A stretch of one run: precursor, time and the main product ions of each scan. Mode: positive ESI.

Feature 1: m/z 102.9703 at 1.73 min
84.9607 100
88.0259 19
94.9917 10
102.9717 36

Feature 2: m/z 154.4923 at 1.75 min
100.9920 64
115.9671 20
124.0067 16
130.0812 15
131.9925 15
133.9819 71
134.0306 72
134.9494 100
135.0003 12
135.0213 31
135.0447 15
151.0450 88

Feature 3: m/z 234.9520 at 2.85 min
145.0605 15
175.9318 20
176.0235 17
177.0435 15
187.0153 19
190.0879 39
197.9142 17
198.9323 53
203.8830 4
212.0957 26
216.9291 17
219.0250 15
221.0715 25
222.9400 17
228.9645 15
231.0928 12
234.9494 100

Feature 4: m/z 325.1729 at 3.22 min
147.0961 4
157.8348 1
163.0289 5
168.1098 5
190.1194 1
203.0558 3
229.0538 5
233.0672 8
234.0845 1
253.0836 2
275.1496 3
277.0972 9
278.1010 4
282.1791 3
282.8676 2
290.9074 6
300.9160 5
304.8980 7
308.0438 4
308.9055 8
322.0246 1
323.1792 2
325.1715 100

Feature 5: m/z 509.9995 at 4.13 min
103.0788 9
189.0460 16
207.0513 11
223.8938 8
225.0651 14
233.0705 16
256.9790 9
277.0962 15
361.0205 9
370.1869 12
375.9285 11
387.3248 10
395.4804 9
411.4393 10
417.4749 16
427.9072 10
431.7061 10
438.7684 11
442.4600 10
465.4625 9
471.8013 9
472.8387 11
478.9483 9
480.6542 12
483.4191 11
492.8222 11
494.2484 16
495.0684 15
495.8120 10
498.4923 39
499.0005 35
503.4298 14
507.2991 11
507.5037 100
507.8101 12
508.0030 13

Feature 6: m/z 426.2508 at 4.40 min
87.0527 5
87.0796 5
89.0612 4
103.0755 20
109.0658 5
117.0956 5
143.1060 5
165.1030 5
191.1220 5
204.8121 5
224.8881 6
233.1199 5
245.1333 5
249.1666 6
253.1151 4
260.1638 5
293.1814 6
293.8621 6
314.0318 4
314.6601 5
320.8813 6
322.8836 8
329.8958 4
332.8874 4
343.1554 5
366.3528 5
387.9488 5
398.1439 5
401.7329 4
420.1843 4
424.2397 6
424.4509 4
426.2542 100

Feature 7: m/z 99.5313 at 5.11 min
79.0162 13
88.0248 100
88.0492 13
91.0304 13
97.0066 9
97.0291 65

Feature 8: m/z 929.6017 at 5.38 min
95.0500 1
256.8578 1
265.1083 1
315.1861 1
333.3980 1
435.1049 1
451.0281 1
507.1290 1
515.2606 1
562.0356 1
607.4013 1
629.4097 1
633.0109 1
637.8134 1
659.6183 2
667.4014 1
692.7086 1
697.4302 1
712.6741 1
724.2420 1
767.4830 1
773.1890 1
776.0339 1
793.2950 2
797.1481 2
817.5908 1
847.2459 1
850.5884 1
875.1544 2
909.1047 1
925.4749 1
925.6295 2
925.7167 2
926.5620 1
926.6369 2
929.6000 100

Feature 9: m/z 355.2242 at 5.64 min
89.0585 20
141.1253 22
153.0361 4
159.0761 11
173.0811 15
187.0343 71
196.9321 4
211.1277 15
233.0701 11
245.0746 11
254.8788 8
257.1060 17
257.2169 17
257.2407 7
258.2466 7
272.8820 15
275.7175 11
278.8599 16
279.8897 33
282.2734 10
302.9114 20
308.9091 50
309.1678 21
311.1887 17
313.0862 8
319.1932 9
327.8809 15
331.1974 6
335.0016 13
336.9168 16
338.8643 20
348.4246 19
348.6754 9
350.6529 5
352.9459 22
355.2240 100

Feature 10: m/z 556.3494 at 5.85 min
101.0958 6
117.0926 11
125.0182 6
125.1015 8
131.1052 7
133.0964 9
161.1174 9
170.0192 9
175.1349 12
177.1145 8
178.1082 8
228.1352 9
238.1446 7
287.3588 7
305.8445 8
309.2076 6
334.8589 8
341.2313 6
365.1743 6
402.8700 7
404.8785 7
428.3785 9
441.8471 6
448.8409 10
451.1734 7
453.9760 6
477.7932 9
506.4387 8
508.1235 7
509.4933 10
511.9413 7
520.7327 6
520.8326 7
545.0141 7
553.8553 7
556.3485 100

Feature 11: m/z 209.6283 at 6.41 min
83.0073 6
130.9997 12
131.0855 34
149.0104 100
165.0622 29
167.0224 87
172.0329 40
174.9702 31
180.1298 43
185.0312 34
189.0583 11
189.1049 46
195.0836 25
196.1691 14
198.1291 35
199.0628 25
203.2616 11
204.1221 35
206.9793 36
207.1260 4
207.2083 12

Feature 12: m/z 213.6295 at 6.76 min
83.0892 20
95.0787 12
107.0896 15
111.0827 13
117.9649 3
119.0053 14
123.0390 16
135.1147 11
149.0152 68
149.1445 3
151.0636 9
151.1130 18
151.1538 21
156.0455 13
163.1523 11
163.8414 3
167.0212 46
169.0039 5
169.1645 22
170.1609 24
172.0318 9
184.1112 16
185.0401 11
193.1168 26
195.1105 13
198.1166 19
202.1209 100
211.1293 35

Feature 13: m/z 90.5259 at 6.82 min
79.0175 100
88.0218 51

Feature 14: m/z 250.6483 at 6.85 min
95.0838 17
98.9771 21
109.0955 22
110.9761 12
134.9941 17
140.9240 26
168.0244 21
185.0153 14
198.0852 5
203.0198 20
207.0163 17
214.9232 15
221.0338 40
221.0743 29
230.1490 28
232.9237 10
234.9490 18
239.0449 38
239.1401 100
243.0300 13
248.1510 48
248.9196 4

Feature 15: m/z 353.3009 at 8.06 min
111.9913 2
145.0731 9
164.0619 9
221.8394 2
239.0021 2
275.1181 6
293.2701 6
308.9046 9
310.8592 14
312.2422 2
313.2002 6
313.3045 6
319.1816 3
331.3076 18
351.2995 21
353.3023 100

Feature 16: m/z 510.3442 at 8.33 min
127.0756 5
133.0831 5
186.8863 5
268.2638 3
283.1698 3
297.2127 4
309.2647 5
338.8649 1
341.3488 6
356.8875 5
400.8059 5
467.3781 3
471.5170 2
481.2642 3
482.2630 4
489.8542 3
500.3367 5
507.3372 3
510.3428 100

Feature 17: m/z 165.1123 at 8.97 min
124.0817 58
165.1113 100

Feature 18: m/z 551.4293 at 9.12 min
142.9457 13
153.0446 9
162.9049 6
183.0705 12
197.0774 6
203.7973 6
225.1822 12
262.1316 11
262.2481 12
296.2533 8
298.2464 10
300.8833 10
312.2863 8
314.1079 9
322.8589 9
341.2664 37
342.2753 10
376.2361 5
383.2768 96
387.1832 6
389.8867 5
413.2716 8
426.4951 11
436.8438 9
461.8515 7
485.4041 8
490.7722 13
503.8534 7
504.4032 5
517.4772 6
528.0025 10
533.4102 15
534.4284 6
549.3380 5
549.4140 5
551.4280 100

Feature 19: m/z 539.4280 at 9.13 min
96.9223 9
111.9122 2
141.0604 5
146.1851 2
159.1085 5
174.0307 7
198.1370 2
206.8796 6
244.8854 2
256.7764 2
278.0564 8
279.1098 6
282.2754 21
284.9592 2
294.0235 2
294.8820 5
298.2784 6
330.8468 5
342.0677 6
360.8580 5
362.8229 6
369.8090 4
420.8091 3
470.3263 4
471.3584 6
473.8634 5
485.7562 9
495.3247 7
505.9997 2
510.8277 2
537.5364 14
539.4270 100

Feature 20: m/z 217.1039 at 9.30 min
131.8827 2
176.1198 6
176.9675 7
192.9889 9
200.1113 8
217.1055 100

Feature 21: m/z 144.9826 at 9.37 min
103.9550 30
121.9659 100
122.1108 7
144.9811 69

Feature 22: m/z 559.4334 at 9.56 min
101.0734 16
227.9529 13
240.9222 16
250.1905 4
255.2327 22
265.2139 12
281.2458 14
308.9086 22
312.8877 17
330.8499 17
343.2661 19
377.1858 14
393.2101 22
400.8468 12
446.7911 18
468.8407 16
485.4409 7
493.2955 12
557.3978 21
557.4581 17
559.4312 100

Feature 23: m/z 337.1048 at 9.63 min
116.9895 9
141.8339 6
200.8584 37
257.0831 6
266.1604 23
269.9911 30
335.2195 12
335.3094 18
337.1068 100

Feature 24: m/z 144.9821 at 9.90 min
85.0442 13
103.9530 7
104.9533 9
107.1130 8
121.9660 100
121.9936 8
123.9608 7
144.9802 63

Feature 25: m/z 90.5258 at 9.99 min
79.0197 42
79.0413 9
88.0223 100
88.0479 5

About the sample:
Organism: Homo sapiens
Acquired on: maXis
Run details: method: C18 reverse phase, ESI positive, maXis; extract: ethanol-water 1:1; material: facial skin swab; clinical group: healthy
Title: Shiseido skin samples
